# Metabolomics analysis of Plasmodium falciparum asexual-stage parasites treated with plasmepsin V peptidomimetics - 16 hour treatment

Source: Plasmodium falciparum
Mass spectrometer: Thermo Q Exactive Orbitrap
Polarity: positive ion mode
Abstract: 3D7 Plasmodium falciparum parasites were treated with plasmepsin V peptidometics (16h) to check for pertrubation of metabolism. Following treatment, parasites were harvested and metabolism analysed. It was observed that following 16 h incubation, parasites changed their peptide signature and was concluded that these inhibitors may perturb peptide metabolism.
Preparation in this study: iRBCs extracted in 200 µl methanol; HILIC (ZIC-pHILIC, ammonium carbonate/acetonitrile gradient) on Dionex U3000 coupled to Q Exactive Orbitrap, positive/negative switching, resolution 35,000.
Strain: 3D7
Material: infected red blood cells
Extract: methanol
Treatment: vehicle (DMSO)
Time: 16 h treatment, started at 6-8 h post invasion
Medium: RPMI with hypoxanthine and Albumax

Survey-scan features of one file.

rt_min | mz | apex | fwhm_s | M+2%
16.59 | 714.627 | 6.2e4 | 17 | -
16.59 | 453.410 | 5.9e4 | 15 | -
16.59 | 392.286 | 5.9e4 | 77 | -
16.59 | 887.331 | 4.5e4 | 18 | -
16.59 | 212.116 | 4.3e4 | 32 | -
16.59 | 776.613 | 3.6e4 | 27 | -
16.61 | 605.019 | 6.3e4 | 13 | -
16.61 | 462.349 | 3.6e4 | 10 | -
16.64 | 405.009 | 5.2e4 | 14 | -
16.66 | 584.088 | 1.8e5 | 12 | -
16.66 | 870.306 | 4.7e4 | 19 | -
16.66 | 291.130 | 4.4e4 | 8 | -
16.66 | 304.161 | 3.7e4 | 13 | -
16.68 | 642.972 | 3.6e4 | 14 | -
16.69 | 462.850 | 3.4e4 | 9 | -
16.71 | 227.151 | 4.8e4 | 20 | -
16.71 | 204.134 | 3.8e4 | 4 | -
16.73 | 151.096 | 5.1e4 | 17 | -
16.74 | 414.736 | 5.2e4 | 27 | -
16.74 | 227.199 | 5.2e4 | 29 | -
16.78 | 340.327 | 7.3e4 | 4 | -
16.78 | 340.203 | 6.1e4 | 47 | -
16.78 | 340.179 | 5.5e4 | 6 | -
16.78 | 227.212 | 4.5e4 | 4 | -
16.78 | 212.128 | 3.9e4 | 6 | -
16.78 | 453.447 | 3.8e4 | 4 | -
16.79 | 216.867 | 4.3e4 | 21 | -
16.79 | 453.237 | 3.7e4 | 7 | -
16.81 | 280.187 | 2.4e5 | 22 | -
16.81 | 302.565 | 5.2e4 | 11 | -
16.81 | 193.143 | 4.0e4 | 11 | -
16.84 | 334.788 | 3.8e4 | 11 | -
16.86 | 340.336 | 4.2e4 | 8 | -
16.89 | 130.966 | 5.2e4 | 25 | -
16.89 | 327.008 | 5.1e4 | 38 | -
16.89 | 342.265 | 4.1e4 | 19 | -
16.91 | 337.171 | 2.1e5 | 15 | -
16.91 | 372.544 | 1.6e5 | 12 | -
16.91 | 744.082 | 9.9e4 | 16 | -
16.91 | 194.084 | 5.8e4 | 17 | -
16.91 | 498.401 | 4.9e4 | 56 | -
16.91 | 163.075 | 3.6e4 | 14 | -
16.93 | 160.901 | 9.8e4 | 48 | -
16.93 | 340.328 | 5.9e4 | 13 | -
16.93 | 332.788 | 5.8e4 | 49 | -
16.93 | 280.689 | 5.6e4 | 17 | -
16.93 | 400.243 | 4.4e4 | 58 | -
16.93 | 340.829 | 4.3e4 | 3 | -
16.93 | 244.201 | 3.9e4 | 13 | -
16.93 | 227.130 | 3.5e4 | 11 | -
16.94 | 261.037 | 8.2e4 | 16 | -
16.94 | 295.149 | 5.1e4 | 19 | -
16.96 | 100.112 | 1.1e5 | 315 | -
16.96 | 276.195 | 7.4e4 | 225 | -
16.96 | 277.103 | 3.8e4 | 6 | -
16.96 | 231.185 | 3.5e4 | 7 | -
16.98 | 250.843 | 1.0e5 | 43 | -
16.98 | 336.948 | 9.8e4 | 14 | -
16.98 | 286.819 | 5.3e4 | 29 | -
16.98 | 484.276 | 4.7e4 | 7 | -
16.98 | 472.880 | 4.5e4 | 8 | -
16.98 | 183.065 | 3.8e4 | 5 | -
16.98 | 526.372 | 3.5e4 | 8 | -
17.01 | 298.993 | 1.3e5 | 16 | -
17.01 | 225.015 | 4.8e4 | 8 | -
17.03 | 278.063 | 1.1e5 | 16 | -
17.04 | 427.094 | 8.7e4 | 13 | -
17.04 | 465.050 | 4.0e4 | 8 | -
17.06 | 243.026 | 6.2e4 | 6 | -
17.08 | 221.024 | 2.6e5 | 18 | -
17.08 | 203.052 | 9.1e4 | 15 | -
17.09 | 340.338 | 4.1e4 | 9 | -
17.09 | 412.796 | 3.4e4 | 5 | -
17.11 | 227.199 | 4.9e4 | 23 | -
17.14 | 177.091 | 5.4e4 | 13 | -
17.16 | 374.155 | 1.1e5 | 14 | -
17.16 | 227.151 | 4.3e4 | 31 | -
17.16 | 351.250 | 4.0e4 | 10 | -
17.16 | 348.778 | 3.8e4 | 11 | -
17.18 | 393.311 | 4.1e4 | 16 | -
17.18 | 234.833 | 3.8e4 | 19 | -
17.18 | 178.131 | 3.4e4 | 8 | -
17.19 | 230.853 | 8.1e4 | 29 | -
17.21 | 194.877 | 1.2e5 | 71 | -
17.21 | 196.877 | 7.4e4 | 37 | -
17.21 | 239.127 | 5.0e4 | 11 | -
17.21 | 216.010 | 4.5e4 | 12 | -
17.21 | 130.159 | 3.9e4 | 15 | -
17.26 | 252.962 | 9.4e4 | 12 | -
17.26 | 1049.384 | 7.9e4 | 15 | -
17.28 | 159.040 | 9.8e4 | 14 | -
17.28 | 222.109 | 7.1e4 | 14 | -
17.28 | 116.034 | 3.5e4 | 12 | -
17.29 | 217.004 | 6.4e4 | 13 | -
17.29 | 294.854 | 3.5e4 | 4 | -
17.31 | 199.032 | 6.5e4 | 11 | -
17.31 | 304.248 | 3.4e4 | 13 | -
17.33 | 209.069 | 9.0e4 | 32 | -
17.33 | 194.032 | 6.3e4 | 19 | -
17.33 | 1032.358 | 6.3e4 | 14 | -
17.34 | 227.218 | 3.8e4 | 14 | -
17.38 | 340.080 | 3.2e5 | 13 | -
17.38 | 378.036 | 1.9e5 | 11 | -
17.38 | 415.991 | 3.9e4 | 10 | -
17.38 | 212.128 | 3.7e4 | 6 | -
17.38 | 698.541 | 3.7e4 | 6 | -
17.39 | 1070.315 | 1.6e5 | 10 | -
17.39 | 212.079 | 5.1e4 | 64 | -
17.39 | 240.170 | 5.1e4 | 9 | -
17.39 | 452.359 | 4.0e4 | 10 | -
17.39 | 151.032 | 3.5e4 | 11 | -
17.41 | 484.275 | 1.6e5 | 15 | -
17.41 | 346.047 | 1.2e5 | 17 | -
17.41 | 257.152 | 5.4e4 | 32 | -
17.41 | 727.020 | 4.9e4 | 14 | -
17.43 | 908.261 | 7.4e4 | 12 | -
17.43 | 484.115 | 5.7e4 | 11 | -
17.43 | 453.464 | 3.7e4 | 7 | -
17.43 | 212.134 | 3.5e4 | 8 | -
17.44 | 711.047 | 4.2e4 | 11 | -
17.46 | 635.139 | 1.4e5 | 13 | -
17.46 | 689.064 | 8.2e4 | 17 | -
17.46 | 787.039 | 7.6e4 | 12 | -
17.46 | 749.082 | 7.5e4 | 11 | -
17.49 | 326.057 | 9.1e4 | 11 | -
17.49 | 673.094 | 6.1e4 | 12 | -
17.49 | 824.993 | 4.4e4 | 10 | -
17.51 | 347.166 | 8.0e4 | 13 | -
17.51 | 636.143 | 4.0e4 | 8 | -
17.56 | 175.119 | 4.8e4 | 18 | -
17.56 | 616.173 | 4.7e4 | 11 | -
17.56 | 224.956 | 4.1e4 | 14 | -
17.56 | 130.086 | 3.7e4 | 4 | -
17.58 | 205.118 | 6.8e4 | 12 | -
17.58 | 319.160 | 6.8e4 | 14 | -
17.58 | 453.410 | 6.4e4 | 23 | -
17.58 | 212.116 | 4.7e4 | 110 | -
17.59 | 187.000 | 9.2e4 | 21 | -
17.59 | 112.931 | 5.2e4 | 65 | -
17.61 | 234.077 | 6.1e4 | 79 | -
17.61 | 174.887 | 4.0e4 | 38 | -
17.61 | 192.897 | 3.9e4 | 15 | -
17.66 | 158.922 | 6.0e4 | 39 | -
17.70 | 234.869 | 3.8e4 | 29 | -
17.71 | 212.074 | 5.1e4 | 87 | -
17.71 | 310.242 | 3.5e4 | 14 | -
17.76 | 97.991 | 2.3e5 | 49 | -
17.76 | 214.879 | 5.1e4 | 42 | -
17.78 | 233.924 | 5.7e4 | 54 | -
17.78 | 227.199 | 5.7e4 | 44 | -
17.78 | 275.935 | 4.2e4 | 34 | -
17.78 | 262.139 | 4.1e4 | 12 | -
17.81 | 412.796 | 3.9e4 | 8 | -
17.85 | 249.071 | 4.9e4 | 11 | -
17.85 | 165.054 | 4.0e4 | 25 | -
17.90 | 383.216 | 4.5e4 | 33 | -
17.91 | 387.247 | 3.6e4 | 14 | -
17.91 | 106.086 | 3.5e4 | 7 | -
17.95 | 195.968 | 7.4e4 | 58 | -
17.98 | 218.984 | 1.3e5 | 54 | -
17.98 | 340.203 | 5.5e4 | 6 | -
18.01 | 162.929 | 3.9e4 | 17 | -
18.03 | 178.903 | 7.0e4 | 51 | -
18.07 | 340.190 | 6.7e4 | 6 | -
18.07 | 212.112 | 4.6e4 | 20 | -
18.07 | 340.717 | 4.2e4 | 9 | -
18.07 | 227.138 | 4.0e4 | 10 | -
18.07 | 196.105 | 3.8e4 | 16 | -
18.07 | 163.075 | 3.5e4 | 17 | -
18.07 | 146.081 | 3.4e4 | 17 | -
18.08 | 1032.356 | 4.8e4 | 16 | -
18.10 | 508.001 | 6.7e4 | 58 | -
18.10 | 351.249 | 4.0e4 | 20 | -
18.10 | 162.076 | 3.8e4 | 50 | -
18.12 | 212.134 | 3.7e4 | 7 | -
18.13 | 177.957 | 1.0e5 | 61 | -
18.15 | 682.517 | 3.7e4 | 7 | -
18.17 | 244.201 | 4.1e4 | 57 | -
18.17 | 272.233 | 3.9e4 | 24 | -
18.18 | 212.079 | 3.5e4 | 22 | -
18.23 | 183.065 | 5.5e4 | 57 | -
18.23 | 168.989 | 4.8e4 | 12 | -
18.23 | 136.931 | 4.1e4 | 21 | -
18.23 | 294.206 | 4.1e4 | 19 | -
18.25 | 130.933 | 5.4e4 | 9 | -
18.28 | 453.409 | 6.3e4 | 21 | -
18.28 | 340.180 | 5.4e4 | 12 | -
18.28 | 342.265 | 4.4e4 | 14 | -
18.28 | 299.712 | 3.5e4 | 15 | -
18.30 | 375.223 | 5.4e4 | 15 | -
18.32 | 217.950 | 5.8e4 | 39 | -
18.32 | 277.730 | 4.5e4 | 10 | -
18.32 | 340.717 | 3.7e4 | 19 | -
18.32 | 249.205 | 3.5e4 | 23 | -
18.33 | 188.115 | 2.5e5 | 10 | -
18.33 | 302.565 | 5.2e4 | 6 | -
18.33 | 96.957 | 3.5e4 | 39 | -
18.35 | 340.203 | 5.5e4 | 27 | -
18.37 | 158.913 | 3.8e4 | 21 | -
18.38 | 308.568 | 3.4e4 | 12 | -
